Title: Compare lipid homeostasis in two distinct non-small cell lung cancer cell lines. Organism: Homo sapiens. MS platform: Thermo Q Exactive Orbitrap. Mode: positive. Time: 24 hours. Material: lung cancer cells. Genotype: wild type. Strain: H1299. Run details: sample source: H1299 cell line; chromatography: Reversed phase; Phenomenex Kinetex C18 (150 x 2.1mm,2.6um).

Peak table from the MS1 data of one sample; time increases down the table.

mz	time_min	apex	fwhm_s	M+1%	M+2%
805.690	14.47	4.3e5	5	-	-
823.829	14.47	4.1e5	13	-	-
821.823	14.47	4.0e5	14	-	-
854.655	14.47	4.0e5	13	-	-
687.567	14.48	1.1e6	6	68	38
848.616	14.48	5.4e5	5	71	57
537.488	14.49	6.9e5	7	35	-
684.556	14.49	6.6e5	6	46	-
802.573	14.50	1.4e6	10	-	-
852.648	14.50	5.9e5	14	-	-
834.638	14.50	5.5e5	13	-	-
755.636	14.50	4.9e5	5	-	-
752.625	14.50	4.5e5	4	-	-
822.826	14.50	3.2e5	13	-	-
787.614	14.50	6.8e5	5	-	-
760.652	14.50	4.0e5	5	-	-
815.803	14.50	3.9e5	15	-	-
818.813	14.50	3.2e5	12	-	-
798.636	14.51	2.7e6	7	-	-
746.606	14.52	2.9e6	8	43	-
801.646	14.52	1.7e6	6	25	26
803.576	14.52	7.2e5	10	-	-
758.646	14.52	6.8e5	5	-	-
754.633	14.52	6.7e5	4	-	-
745.708	14.52	5.7e5	9	48	-
855.658	14.52	4.3e5	13	-	-
809.783	14.52	3.9e5	14	66	-
940.680	14.52	3.4e5	8	81	65
770.651	14.53	1.8e6	7	74	-
897.687	14.54	1.7e6	7	55	40
903.708	14.54	4.4e5	7	90	107
907.721	14.54	4.1e5	7	64	-
807.776	14.54	3.7e5	14	-	-
782.651	14.55	1.3e6	6	-	-
747.632	14.55	5.5e5	6	-	-
855.698	14.55	5.0e5	9	75	-
850.681	14.55	3.9e5	10	-	-
811.789	14.55	3.6e5	14	-	-
813.796	14.55	3.5e5	13	-	-
844.621	14.55	3.2e5	5	-	-
875.780	14.55	3.2e5	27	-	-
840.648	14.56	3.0e6	16	50	90
733.585	14.56	2.8e6	6	42	51
796.739	14.56	2.4e6	15	70	-
845.665	14.56	2.1e6	9	64	58
1177.830	14.56	8.9e5	6	85	34
790.560	14.56	5.8e5	37	-	-
739.605	14.56	5.7e5	6	-	-
764.598	14.56	5.7e5	23	60	-
740.608	14.56	5.6e5	6	-	-
817.682	14.56	5.5e5	9	-	-
1199.813	14.56	5.1e5	6	76	-
799.754	14.56	4.9e5	16	-	-
902.704	14.56	3.9e5	7	-	-
817.809	14.56	3.7e5	15	-	-
836.655	14.56	3.7e5	15	69	-
782.569	14.56	3.5e5	13	-	-
767.608	14.56	3.2e5	10	-	-
844.662	14.57	1.9e6	9	-	-
743.618	14.57	9.9e5	6	69	94
742.615	14.57	8.0e5	6	-	-
974.751	14.57	7.1e5	9	62	-
660.556	14.57	6.7e5	6	47	-
738.602	14.57	4.2e5	6	-	-
675.607	14.57	3.6e5	6	-	-
587.549	14.57	1.8e6	7	-	-
741.612	14.57	8.9e5	6	-	-
663.566	14.57	8.6e5	5	40	20
819.689	14.57	5.0e5	7	48	-
852.688	14.57	3.9e5	12	-	-
805.643	14.58	2.0e6	8	65	64
716.634	14.58	1.1e6	16	-	-
770.604	14.58	9.0e5	6	38	-
740.677	14.58	7.0e5	12	59	-
961.739	14.58	5.9e5	5	-	-
589.419	14.58	4.7e5	6	69	-
805.581	14.58	3.8e5	7	-	-
851.684	14.58	3.7e5	11	-	-
857.705	14.58	3.7e5	11	-	-
755.645	14.59	1.6e6	7	-	-
756.649	14.59	1.5e6	6	-	-
777.719	14.59	7.3e5	6	39	47
809.655	14.59	5.1e5	8	78	-
972.775	14.59	4.6e5	5	53	55
818.686	14.59	4.1e5	8	-	-
765.679	14.60	3.0e6	7	44	59
769.692	14.60	1.5e6	6	66	100
773.705	14.60	1.4e6	7	58	77
814.671	14.60	6.9e5	9	-	-
598.541	14.60	5.6e5	6	37	-
601.551	14.60	5.3e5	5	-	-
664.624	14.60	4.9e5	5	48	-
592.567	14.60	4.2e5	5	-	-
608.527	14.61	3.3e6	5	39	-
757.653	14.61	2.5e6	7	-	-
960.735	14.61	8.9e5	6	-	-
602.566	14.61	8.3e5	5	-	-
567.529	14.61	8.1e5	5	-	-
632.634	14.61	7.2e5	5	49	-
816.679	14.61	6.2e5	8	-	-
650.645	14.61	4.9e5	5	-	-
813.628	14.61	3.4e5	7	-	-
758.656	14.62	2.2e6	7	-	-
1158.786	14.62	1.6e6	6	-	-
586.546	14.62	1.6e6	5	-	-
1158.878	14.62	8.2e5	5	55	67
1142.824	14.62	6.5e5	6	-	-
563.504	14.62	5.2e5	7	-	-
566.514	14.62	5.1e5	6	-	-
1160.793	14.62	4.6e5	5	-	-
636.556	14.63	1.1e6	7	42	-
639.566	14.63	7.8e5	10	43	-
754.620	14.63	5.3e5	5	73	-
808.669	14.63	4.2e5	7	-	-
1164.898	14.63	4.0e5	6	71	103
1170.826	14.63	3.7e5	5	-	-
776.636	14.64	1.0e6	6	-	-
1168.912	14.64	3.8e5	6	68	81
810.754	14.64	3.3e5	6	-	-
1154.864	14.64	1.7e6	6	54	-
792.694	14.64	1.6e6	6	-	-
1148.844	14.64	1.6e6	6	59	-
878.667	14.64	1.6e6	17	65	67
1159.789	14.64	1.3e6	6	-	-
794.700	14.64	1.1e6	6	-	-
794.605	14.64	1.0e6	9	-	-
766.656	14.64	9.6e5	6	46	-
1118.794	14.64	8.9e5	5	74	29
802.727	14.64	8.1e5	5	62	87
796.708	14.64	6.2e5	6	65	81
1157.875	14.64	6.0e5	5	-	-
800.720	14.64	6.0e5	6	82	-
888.701	14.64	5.2e5	15	74	80
854.695	14.64	4.7e5	10	-	-
1143.828	14.64	4.4e5	7	-	-
884.687	14.64	4.2e5	14	81	101
1176.846	14.64	4.0e5	6	-	-
776.689	14.64	3.8e5	5	-	-
604.529	14.64	3.4e5	7	-	-
892.714	14.64	3.3e5	12	76	-
845.724	14.64	3.2e5	3	-	-
835.690	14.65	2.5e6	6	72	-
841.710	14.65	2.4e6	6	36	43
790.688	14.65	2.4e6	7	-	-
831.676	14.65	2.0e6	7	53	69
834.687	14.65	1.3e6	6	-	-
756.591	14.65	9.0e5	12	54	-
806.740	14.65	6.1e5	5	47	52
717.638	14.65	5.5e5	14	58	-
853.691	14.65	4.8e5	11	-	-
601.521	14.65	4.1e5	13	-	-
761.608	14.65	4.0e5	8	-	-
1368.384	14.65	3.4e5	3	117	-
874.654	14.66	3.1e6	16	58	56
804.591	14.66	2.5e6	6	52	-
698.255	14.66	2.0e6	5	58	37
921.856	14.66	9.9e5	17	25	-
759.601	14.66	4.5e5	8	-	-
896.637	14.66	3.8e5	18	59	-
795.609	14.67	5.3e5	12	-	-
1162.820	14.67	3.4e5	7	77	-
787.683	14.69	1.9e6	4	54	92
798.602	14.69	1.6e6	6	52	27
831.658	14.69	1.4e6	7	-	-
732.592	14.69	3.2e5	5	-	-
798.692	14.70	3.1e6	5	52	86
802.705	14.70	3.0e6	5	47	62
920.852	14.70	2.8e6	21	-	-
834.762	14.70	2.3e6	6	51	54
832.662	14.70	2.0e6	7	79	41
828.648	14.70	2.0e6	7	52	79
791.693	14.70	1.5e6	9	-	-
810.732	14.70	1.5e6	6	65	97
808.725	14.70	1.3e6	5	65	-
814.745	14.70	1.2e6	6	47	66
806.718	14.70	1.1e6	6	62	-
793.699	14.70	9.4e5	9	-	-
630.618	14.70	7.4e5	6	50	60
795.706	14.70	7.0e5	9	-	-
850.724	14.70	6.8e5	6	67	108
840.782	14.70	6.5e5	6	-	-
854.737	14.70	5.8e5	6	58	68
846.709	14.70	5.1e5	7	82	-
634.632	14.70	4.7e5	5	43	-
652.642	14.70	4.1e5	5	52	66
768.591	14.70	3.6e5	17	-	-
891.711	14.70	3.2e5	17	-	-
689.582	14.70	3.2e5	8	50	-
792.671	14.71	2.0e6	6	58	18
842.697	14.71	1.3e6	6	60	78
840.690	14.71	1.2e6	6	63	-
648.629	14.71	6.9e5	5	57	56
838.774	14.71	6.3e5	5	-	-
848.717	14.71	6.1e5	7	71	-
842.789	14.71	5.0e5	6	-	-
844.796	14.71	4.0e5	5	66	90
838.683	14.71	1.4e6	6	-	-
783.669	14.71	1.0e6	8	-	-
846.638	14.72	1.0e6	6	61	-
916.679	14.72	4.2e5	8	56	99
748.586	14.73	3.4e5	6	53	-
830.607	14.73	3.1e5	6	-	-
800.643	14.74	3.2e5	5	-	-
917.939	14.75	9.6e5	43	-	-
600.520	14.75	8.8e5	13	-	-
627.567	14.75	7.7e5	6	33	31
802.573	14.75	7.6e5	5	43	-
919.690	14.75	4.7e5	6	81	-
926.970	14.75	4.0e5	32	94	-
809.617	14.76	3.1e6	5	51	78
921.953	14.76	1.1e6	43	-	-
919.946	14.76	1.1e6	43	-	-
667.622	14.76	1.0e6	18	-	-
828.588	14.76	9.3e5	6	52	-
915.933	14.76	8.7e5	41	-	-
809.649	14.76	8.0e5	6	41	-
791.682	14.76	6.7e5	5	34	47
854.681	14.76	5.3e5	5	-	-
592.529	14.76	4.3e5	6	43	-
801.716	14.76	4.0e5	4	-	-
624.556	14.76	3.6e5	7	-	-
797.701	14.76	3.5e5	6	-	-
813.632	14.77	1.0e6	4	-	-
821.656	14.77	8.0e5	6	56	71
799.710	14.77	4.0e5	5	-	-
856.687	14.77	3.4e5	7	-	-
790.678	14.78	6.8e5	6	-	-
824.617	14.79	3.1e6	6	56	22
629.587	14.79	4.1e5	10	57	-
844.723	14.80	2.9e6	7	48	15
608.625	14.80	1.9e6	5	-	-
839.771	14.80	5.9e5	6	-	-
579.582	14.80	5.3e5	6	-	-
841.778	14.80	4.5e5	6	-	-
843.784	14.80	3.9e5	7	-	-
591.620	14.80	3.4e5	5	-	-
626.635	14.81	2.1e6	5	-	-
821.735	14.81	8.9e5	6	-	-
648.617	14.81	3.2e5	5	-	-
607.611	14.82	1.3e6	5	-	-
839.683	14.82	8.5e5	12	-	-
593.563	14.82	3.9e5	4	-	-
603.598	14.83	1.4e6	5	58	-
608.614	14.83	8.7e5	5	-	-
595.571	14.83	7.2e5	5	-	-
615.638	14.83	7.0e5	5	40	-
837.765	14.83	6.6e5	7	-	-
617.645	14.83	3.4e5	5	-	-
863.781	14.83	3.3e5	28	-	-
586.540	14.84	2.6e6	5	44	9
666.618	14.84	2.2e6	16	-	-
599.584	14.84	2.0e6	5	56	-
601.591	14.84	1.8e6	5	47	-
571.570	14.84	1.3e6	5	-	-
597.578	14.84	1.2e6	5	-	-
613.631	14.84	1.2e6	5	54	-
605.605	14.84	1.1e6	5	-	-
610.622	14.84	9.8e5	4	-	-
598.581	14.84	8.7e5	5	-	-
606.609	14.84	8.4e5	5	-	-
559.530	14.84	6.0e5	5	-	-
582.607	14.84	4.9e5	4	-	-
614.573	14.84	4.0e5	5	55	-
556.535	14.84	3.7e5	5	-	-
668.625	14.84	3.4e5	18	-	-
594.567	14.84	3.2e5	4	-	-
566.554	14.84	3.0e6	5	51	-
564.547	14.84	3.0e6	5	59	-
576.587	14.84	2.8e6	5	50	-
574.581	14.84	2.7e6	5	-	-
568.560	14.84	2.3e6	5	59	-
562.540	14.84	2.3e6	5	-	-
554.513	14.84	2.2e6	6	37	18
572.574	14.84	2.2e6	5	-	-
578.594	14.84	2.1e6	5	44	-
570.567	14.84	1.9e6	5	-	-
575.584	14.84	1.8e6	5	-	-
563.544	14.84	1.7e6	5	-	-
573.577	14.84	1.7e6	5	-	-
790.633	14.84	1.6e6	7	61	-
611.624	14.84	1.6e6	5	57	-
609.619	14.84	1.3e6	4	-	-
580.601	14.84	1.2e6	5	37	-
560.534	14.84	1.1e6	5	-	-
922.956	14.84	8.4e5	43	-	-
914.929	14.84	7.2e5	43	-	-
596.574	14.84	6.7e5	5	-	-
793.643	14.84	5.0e5	7	-	-
558.527	14.84	4.8e5	5	-	-
606.546	14.84	4.7e5	5	-	-
714.624	14.84	4.2e5	6	-	-
795.650	14.84	4.1e5	17	54	-
604.540	14.84	3.6e5	6	63	-
715.629	14.84	3.3e5	7	-	-
851.637	14.84	3.2e5	7	77	-
594.506	14.84	3.1e5	3	-	-
589.550	14.85	1.3e6	5	44	23
776.608	14.85	1.1e6	8	51	30
872.684	14.85	1.1e6	11	-	-
561.537	14.85	1.1e6	5	-	-
851.665	14.85	9.5e5	7	-	-
879.707	14.85	8.9e5	10	-	-
924.963	14.85	7.1e5	40	-	-
876.697	14.85	7.1e5	8	-	-
882.718	14.85	6.0e5	10	-	-
591.496	14.85	5.9e5	6	62	-
955.853	14.85	5.7e5	36	-	-
884.724	14.85	4.2e5	10	-	-
671.574	14.85	3.8e5	17	-	-
608.553	14.85	3.4e5	5	52	-
616.580	14.85	3.4e5	5	-	-
603.536	14.85	3.3e5	6	-	-
662.572	14.86	3.7e5	6	-	-
888.646	14.86	3.4e5	7	57	-
877.700	14.88	6.5e5	10	-	-
894.862	14.89	3.1e6	36	-	-
909.912	14.89	3.1e6	41	61	68
774.601	14.89	3.1e6	7	51	-
869.674	14.89	2.8e6	10	64	66
881.818	14.89	2.0e6	37	-	-
901.886	14.89	1.9e6	32	-	-
947.880	14.89	1.5e6	27	67	25
899.879	14.89	1.3e6	36	-	-
900.882	14.89	1.3e6	36	-	-
796.667	14.89	1.1e6	6	42	-
923.959	14.89	1.1e6	39	-	-
725.397	14.89	1.0e6	5	34	-
873.688	14.89	9.3e5	12	67	69
918.943	14.89	9.3e5	42	-	-
881.714	14.89	8.7e5	10	-	-
878.704	14.89	7.6e5	9	-	-
954.849	14.89	7.5e5	30	-	-
880.710	14.89	7.5e5	10	-	-
883.721	14.89	6.9e5	12	-	-
925.966	14.89	6.3e5	39	-	-
796.584	14.89	4.8e5	6	-	-
885.728	14.89	3.9e5	12	-	-
898.814	14.89	3.9e5	28	-	-
1002.753	14.90	6.9e5	6	-	-
805.669	14.90	6.1e5	12	48	49
898.875	14.91	1.2e6	38	-	-
632.634	14.91	1.0e6	5	39	-
920.949	14.91	9.8e5	41	-	-
1008.773	14.91	8.5e5	6	50	63
916.936	14.91	7.7e5	43	-	-
803.663	14.91	5.5e5	15	76	-
758.651	14.91	4.2e5	10	-	-
620.597	14.91	3.8e5	10	-	-
1006.858	14.91	3.8e5	6	58	76
903.892	14.92	2.7e6	37	91	-
996.733	14.92	2.6e6	6	59	19
956.740	14.92	2.1e6	6	62	22
990.805	14.92	2.0e6	6	49	77
998.831	14.92	1.2e6	6	63	85
825.678	14.92	1.1e6	9	-	-
994.818	14.92	1.1e6	6	66	101
650.644	14.92	9.1e5	6	45	22
1002.845	14.92	8.2e5	6	49	64
968.781	14.92	7.2e5	6	61	46
985.788	14.92	6.2e5	6	-	-
1003.756	14.92	4.7e5	6	-	-
1012.785	14.92	4.1e5	5	62	73
962.760	14.93	4.9e5	6	59	-
828.688	14.94	2.0e6	9	-	-
832.701	14.94	1.8e6	8	-	-
833.705	14.94	1.7e6	9	72	69
579.582	14.94	1.0e6	6	37	-
895.689	14.95	2.1e6	7	77	74
830.694	14.95	1.8e6	9	-	-
902.889	14.95	1.7e6	39	-	-
853.679	14.95	1.6e6	8	59	103
827.685	14.95	1.6e6	8	-	-
826.682	14.95	1.5e6	9	-	-
882.822	14.95	1.0e6	35	73	-
837.717	14.95	6.0e5	9	-	-
548.504	14.95	4.8e5	5	42	-
867.726	14.95	4.5e5	6	-	-
641.593	14.95	3.7e5	6	-	-
843.738	14.95	3.3e5	6	-	-
892.680	14.96	3.3e6	8	56	53
820.662	14.96	3.0e6	9	-	-
634.630	14.96	2.3e6	6	-	-
829.691	14.96	1.9e6	9	-	-
899.703	14.96	9.6e5	7	46	42
804.630	14.96	8.5e5	7	73	40
622.529	14.96	7.2e5	6	-	-
836.713	14.96	6.6e5	7	-	-
644.603	14.96	4.7e5	5	54	-
863.713	14.96	3.9e5	7	62	108
678.639	14.96	3.8e5	5	-	-
600.546	14.96	3.6e5	4	-	-
839.724	14.96	3.6e5	8	-	-
633.627	14.97	2.9e6	5	-	-
636.637	14.97	2.3e6	6	-	-
850.669	14.97	2.2e6	15	56	46
831.698	14.97	2.0e6	9	-	-
643.660	14.97	1.1e6	6	38	40
886.836	14.97	8.8e5	35	-	-
642.545	14.97	6.9e5	5	49	-
857.692	14.97	6.4e5	8	50	42
